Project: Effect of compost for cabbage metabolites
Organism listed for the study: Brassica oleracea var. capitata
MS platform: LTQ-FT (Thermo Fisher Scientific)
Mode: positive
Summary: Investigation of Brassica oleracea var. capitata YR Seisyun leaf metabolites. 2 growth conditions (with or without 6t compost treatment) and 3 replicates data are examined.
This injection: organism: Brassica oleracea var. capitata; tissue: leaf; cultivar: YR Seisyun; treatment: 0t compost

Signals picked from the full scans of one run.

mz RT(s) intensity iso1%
540.594 609 5.9e3 -
381.035 610 1.9e4 -
379.038 612 3.8e4 -
198.185 612 9.5e3 -
210.059 615 4.0e4 -
210.058 615 4.0e4 -
234.061 615 3.4e4 -
906.428 615 1.7e4 56
786.141 615 1.5e4 -
193.034 615 1.5e4 -
189.018 615 8.0e3 -
402.093 615 6.7e3 -
234.057 615 6.3e3 -
234.060 617 3.7e4 -
409.019 617 3.0e4 -
381.035 617 1.7e4 -
380.036 617 1.0e4 -
438.969 617 7.7e3 -
1101.735 617 6.4e3 -
105.030 617 6.4e3 -
631.007 618 1.9e4 -
249.206 618 1.6e4 -
437.968 618 1.6e4 -
599.057 618 1.5e4 -
437.960 618 1.4e4 -
407.043 618 7.9e3 -
906.930 620 1.6e4 -
402.077 620 1.3e4 -
379.029 620 6.3e3 -
105.030 622 6.4e3 -
810.954 624 5.0e3 -
391.284 626 1.1e4 -
329.006 626 1.1e4 -
308.000 626 7.6e3 -
405.208 628 6.9e3 -
189.019 630 4.4e3 -
223.471 632 7.5e3 -
1118.765 632 5.4e3 -
249.206 634 1.5e4 -
551.853 634 1.3e4 -
324.207 634 1.2e4 -
224.185 634 1.1e4 -
1118.648 634 6.3e3 -
540.612 636 4.0e4 -
235.182 636 1.9e4 -
223.474 636 8.9e3 -
405.448 636 6.5e3 -
811.877 636 5.1e3 -
236.184 639 2.9e4 -
235.185 639 4.8e3 -
405.460 639 4.2e3 -
469.337 639 4.2e3 -
195.088 641 8.1e3 -
1119.648 641 6.5e3 -
171.076 643 1.2e4 -
304.646 643 5.9e3 -
189.017 643 5.7e3 -
249.206 646 1.9e4 -
332.126 646 9.4e3 -
559.363 646 4.9e3 -
259.092 648 2.8e4 -
332.131 648 1.3e4 -
188.019 648 1.0e4 -
613.211 648 6.6e3 -
171.076 649 3.8e4 -
1146.752 649 1.6e4 -
1124.680 649 1.3e4 -
391.284 652 9.6e3 -
308.000 652 8.4e3 -
294.264 652 7.0e3 -
207.159 652 7.0e3 -
171.074 652 6.4e3 -
171.077 652 5.7e3 -
324.207 654 1.1e4 -
1147.755 656 1.1e4 -
198.185 656 8.9e3 -
382.029 661 1.1e4 -
308.269 661 5.5e3 -
188.021 661 4.3e3 -
378.039 663 2.4e4 -
224.185 663 1.2e4 -
610.304 663 6.4e3 -
195.087 666 9.5e3 -
249.206 668 1.5e4 -
307.583 668 1.1e4 -
308.090 668 1.0e4 -
279.159 668 4.6e3 -
607.264 672 6.5e3 -
818.412 674 1.3e4 -
611.264 674 4.6e3 -
307.077 676 2.5e4 -
334.149 676 1.6e4 -
613.134 676 1.3e4 -
224.185 676 1.2e4 -
294.264 676 7.4e3 -
812.419 679 9.5e3 -
641.270 679 9.4e3 -
182.081 679 7.6e3 -
613.148 679 6.0e3 -
236.184 681 2.8e4 -
391.284 681 1.3e4 -
195.087 681 1.0e4 -
224.012 681 6.8e3 -
405.200 681 5.2e3 -
1140.653 682 8.6e3 -
551.351 684 2.0e4 -
198.185 684 8.6e3 -
304.646 684 5.3e3 -
266.232 686 3.1e4 -
188.019 686 9.8e3 -
189.018 686 6.7e3 -
210.061 688 7.7e3 -
188.021 688 4.4e3 -
1123.677 691 1.9e4 -
818.913 691 1.1e4 -
308.000 691 9.5e3 -
810.436 693 1.2e4 -
274.006 693 9.2e3 -
309.997 693 8.6e3 -
612.290 693 7.7e3 -
540.946 696 2.5e4 -
382.029 696 1.3e4 -
380.041 696 7.1e3 -
381.035 700 1.3e4 -
195.087 700 1.1e4 -
376.046 700 1.0e4 -
755.062 700 9.5e3 -
182.081 700 9.2e3 -
751.068 700 8.3e3 -
810.453 700 7.6e3 -
540.593 700 5.6e3 -
132.102 702 1.4e4 -
304.636 702 1.1e4 -
189.015 702 6.7e3 -
224.011 705 6.7e3 -
1232.788 707 2.1e4 -
753.065 707 1.5e4 -
319.148 707 1.4e4 -
810.937 709 9.4e3 -
117.589 709 6.7e3 -
612.208 718 2.4e4 -
610.210 718 1.5e4 -
625.275 718 1.5e4 -
380.300 722 3.2e4 -
381.035 722 2.1e4 -
811.401 724 1.8e4 -
609.302 726 1.9e4 -
132.101 726 1.7e4 -
1101.619 726 1.3e4 -
380.300 727 3.2e4 -
223.472 727 2.9e4 -
173.130 727 1.6e4 -
319.149 729 3.9e4 -
1495.812 729 3.0e4 -
810.900 732 4.0e4 -
610.295 732 1.2e4 -
188.017 733 1.3e4 -
810.436 735 1.6e4 -
188.055 735 1.6e4 -
282.137 737 2.0e4 -
405.196 737 9.7e3 -
664.229 738 3.0e4 -
236.184 738 2.8e4 -
540.611 740 3.4e4 -
1146.751 740 1.6e4 -
469.353 742 3.4e4 50
1124.682 742 9.7e3 -
236.184 745 3.1e4 -
266.232 745 2.9e4 -
132.102 751 3.4e4 -
1233.795 751 1.7e4 -
132.101 751 1.0e4 -
303.227 751 9.1e3 -
189.017 751 7.3e3 -
753.065 755 1.5e4 -
811.401 759 2.1e4 -
610.211 759 1.9e4 -
610.295 759 8.8e3 -
540.593 759 6.3e3 -
612.207 761 3.3e4 -
249.206 761 1.6e4 -
664.229 764 2.9e4 -
224.185 764 1.4e4 -
206.101 764 1.4e4 -
641.270 764 1.2e4 -
308.000 764 1.1e4 -
274.006 764 9.4e3 -
189.017 766 6.0e3 -
323.067 768 3.2e4 -
610.304 768 7.0e3 -
323.062 770 2.1e4 -
249.206 770 1.8e4 -
304.645 770 6.4e3 -
143.118 770 6.3e3 -
117.590 770 6.2e3 -
266.232 773 3.2e4 -
610.274 773 1.4e4 32
391.284 773 1.1e4 -
188.021 773 8.0e3 -
613.210 773 6.1e3 -
470.356 774 2.2e4 -
342.138 776 1.2e4 -
324.207 776 9.6e3 -
541.281 778 2.0e4 -
381.035 778 1.7e4 -
625.275 778 1.5e4 -
834.407 778 8.1e3 -
781.260 780 3.5e4 -
236.184 780 3.3e4 -
798.287 780 2.5e4 -
811.904 780 9.9e3 -
294.264 780 8.8e3 -
224.011 780 7.3e3 -
379.038 783 3.8e4 -
304.646 783 5.1e3 -
274.006 786 1.1e4 -
810.452 786 6.7e3 -
1125.684 786 5.4e3 -
308.269 788 1.1e4 -
268.061 788 8.7e3 -
117.589 788 5.3e3 -
1147.756 790 1.8e4 48
811.877 790 6.3e3 -
613.211 790 6.2e3 -
1139.651 792 1.5e4 -
282.279 792 5.1e3 -
609.235 794 7.5e3 -
607.264 800 7.5e3 -
640.286 800 5.3e3 -
198.185 802 8.4e3 -
143.118 804 6.8e3 -
249.206 806 1.9e4 -
308.269 806 7.7e3 -
117.590 806 5.0e3 -
274.006 808 1.2e4 -
469.348 808 7.5e3 -
117.589 810 5.3e3 -
224.185 814 1.5e4 -
489.160 814 1.5e4 -
471.149 814 1.2e4 -
812.419 814 9.6e3 -
198.185 814 8.8e3 -
611.263 814 5.9e3 -
223.470 814 4.6e3 -
236.184 818 3.4e4 -
391.284 818 1.2e4 -
172.133 818 6.4e3 -
495.114 820 1.3e4 -
195.087 820 1.1e4 -
223.476 820 8.1e3 -
559.363 820 5.8e3 -
325.137 822 3.1e4 -
360.132 822 2.8e4 -
198.185 822 9.6e3 -
493.116 822 8.2e3 -
309.997 822 6.0e3 -
249.202 822 4.6e3 -
551.852 824 1.6e4 -
610.295 824 1.0e4 -
328.159 824 1.0e4 -
1118.763 824 5.8e3 -
405.201 824 4.9e3 -
117.590 824 4.3e3 -
324.207 827 1.1e4 -
328.087 829 1.3e4 -
541.280 829 1.2e4 -
405.209 829 5.5e3 -
382.029 831 1.6e4 -
207.159 831 8.4e3 -
328.160 833 3.4e4 -
310.077 833 1.6e4 -
308.269 833 8.9e3 -
469.348 835 1.1e4 -
224.185 837 1.3e4 -
310.078 841 1.9e4 -
609.314 841 4.4e3 -
324.207 843 9.5e3 -
274.006 843 8.9e3 -
1120.659 843 4.3e3 -
379.043 845 6.9e3 -
612.289 845 5.7e3 -
188.019 847 1.2e4 -
267.097 849 1.8e4 -
610.273 849 1.3e4 -
1146.752 851 2.3e4 -
502.991 851 1.0e4 -
391.284 851 1.0e4 -
811.902 851 9.0e3 -
189.018 851 8.9e3 -
1104.704 851 8.0e3 -
442.098 854 4.0e4 -
489.160 854 3.7e4 -
337.159 854 1.5e4 -
328.081 854 1.0e4 -
442.085 854 6.1e3 -
1118.764 854 4.8e3 -
320.134 856 2.7e4 -
1121.729 856 1.0e4 -
117.589 856 5.4e3 -
611.263 856 4.8e3 -
309.997 858 9.0e3 -
189.017 858 7.7e3 -
540.592 858 4.2e3 -
249.206 860 1.5e4 -
365.191 860 1.3e4 -
224.185 860 1.3e4 -
266.232 862 3.5e4 -
541.281 862 1.8e4 -
143.118 862 6.9e3 -
236.184 865 3.8e4 -
337.160 865 3.4e4 -
381.035 868 1.9e4 -
405.447 868 1.1e4 -
188.019 870 1.4e4 -
191.121 872 1.6e4 -
1119.646 872 8.6e3 -
304.646 872 8.1e3 -
311.141 874 2.7e4 -
249.206 874 1.6e4 -
163.090 874 1.5e4 -
188.016 874 1.2e4 -
465.062 874 1.1e4 -
304.636 874 6.4e3 -
304.634 876 1.5e4 -
810.955 876 9.0e3 -
294.263 876 8.2e3 -
433.127 876 6.6e3 -
630.116 878 1.4e4 -
1266.772 881 2.9e4 -
724.227 881 2.4e4 -
103.556 881 1.4e4 -
1495.800 882 1.4e4 -
382.029 882 1.3e4 -
1102.621 882 7.3e3 -
810.453 884 6.9e3 -
198.185 886 6.9e3 -
304.644 886 5.3e3 -
471.089 888 3.2e4 -
249.206 888 1.7e4 -
1042.943 888 1.1e4 -
381.035 889 1.7e4 -
266.232 891 3.9e4 13
465.063 891 3.6e4 -
499.116 891 3.5e4 -
482.074 891 3.0e4 -
385.102 891 2.3e4 -
385.096 891 2.0e4 -
382.029 891 1.4e4 -
1073.337 891 1.2e4 -
241.045 891 6.3e3 -
143.117 891 5.8e3 -
482.083 894 2.7e4 -
195.087 894 1.5e4 -
559.000 894 9.4e3 -
429.132 896 2.8e4 -
319.140 896 1.5e4 -
198.185 896 1.2e4 -
381.035 898 2.2e4 -
380.036 898 9.3e3 -
223.480 898 8.8e3 -
221.092 900 1.3e4 -
811.876 900 6.2e3 -
220.117 902 2.0e4 -
381.035 907 1.7e4 -
346.095 907 1.3e4 -
220.114 907 1.1e4 -
612.288 907 7.4e3 -
236.186 907 5.4e3 -
378.018 907 4.4e3 -
1125.683 909 1.3e4 -
318.154 911 1.9e4 -
559.363 911 7.2e3 -
405.459 911 4.5e3 -
746.234 913 2.0e4 -
354.086 913 1.0e4 -
405.447 913 7.7e3 -
607.264 913 7.6e3 -
1124.680 915 2.8e4 -
540.946 915 2.8e4 -
654.199 915 2.8e4 -
470.356 915 2.0e4 -
224.185 915 1.6e4 -
1495.811 915 1.3e4 -
812.417 915 1.3e4 -
493.117 915 1.1e4 -
611.263 915 5.5e3 -
249.201 915 4.5e3 -
249.206 916 1.5e4 -
495.114 916 1.4e4 -
318.148 916 1.1e4 -
1101.736 916 9.2e3 -
810.348 916 5.7e3 -
382.029 918 1.8e4 -
189.018 918 9.5e3 -
172.133 918 6.3e3 -
1104.705 918 5.1e3 -
506.186 921 3.9e4 -
195.087 921 1.0e4 -
1140.654 923 1.0e4 -
405.201 923 7.2e3 -
